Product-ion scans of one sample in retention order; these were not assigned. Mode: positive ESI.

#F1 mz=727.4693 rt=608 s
s above 50% of base peak: 727.4677. w below 10%: 704.4700.

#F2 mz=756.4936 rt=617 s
s above 50% of base peak: 756.4904. w below 10%: 190.9060	284.8140	475.2836	733.4934	733.9967.

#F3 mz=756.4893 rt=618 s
s above 50% of base peak: 756.4904. w below 10%: 533.3346	649.4075	707.4588	733.4857	734.0061.

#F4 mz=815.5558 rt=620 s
s above 50% of base peak: 815.5613. w below 10%: 99.0836	157.0999	184.0758	186.1228	284.8143	337.0981	447.2934	505.3432	563.3743	621.4209	737.5093.

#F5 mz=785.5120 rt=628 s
s above 50% of base peak: 785.5088. w below 10%: 184.0712	190.9032	200.1219	208.9140	417.2432	475.2808	533.3293	591.3761	649.4166	708.4368	762.5079	763.0211	763.5221.

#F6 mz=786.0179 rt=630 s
s above 50% of base peak: 786.0135. m 10-50%: 184.0728. w below 10%: 190.8993	200.1214.

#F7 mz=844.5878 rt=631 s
s above 50% of base peak: 844.5781. w below 10%: 117.0913	186.1217	190.9032	313.1971	389.2522	447.2668	447.2957	563.3836	564.3773	679.4638	795.5323.

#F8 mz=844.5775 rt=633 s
s above 50% of base peak: 844.5806. w below 10%: 99.0800	117.0921	157.1032	175.1331	190.9034	389.2494	447.3057	505.3267	563.3778	564.3854	621.4191	679.4630	680.4684	737.5105	795.5449.

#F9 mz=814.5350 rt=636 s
s above 50% of base peak: 814.5333. w below 10%: 87.0450	200.1214	417.2418	475.2906	533.3301	591.3754	649.4129	765.5034	791.5392	792.0293.

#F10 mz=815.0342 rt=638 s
s above 50% of base peak: 815.0357. w below 10%: 87.0447	417.2532	475.2904	533.3286	649.4204	650.4188.

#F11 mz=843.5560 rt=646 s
s above 50% of base peak: 843.5553. w below 10%: 87.0468	99.0830	200.1196	417.2454	475.2937	533.3414	591.3699	649.4149	707.4524	765.5005	820.5564	823.5281	841.0871.

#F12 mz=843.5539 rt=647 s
s above 50% of base peak: 843.5547. w below 10%: 87.0444	175.1324	200.1220	229.1415	417.2457	475.2964	533.3404	534.3377	591.3705	649.4095	707.4577	708.4486	820.5494	821.0593	821.5499	841.0701.

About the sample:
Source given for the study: food metagenome
MS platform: maXis
Sample: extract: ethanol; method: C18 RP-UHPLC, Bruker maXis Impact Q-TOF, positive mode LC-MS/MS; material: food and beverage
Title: Global Foodomics dataset 3500
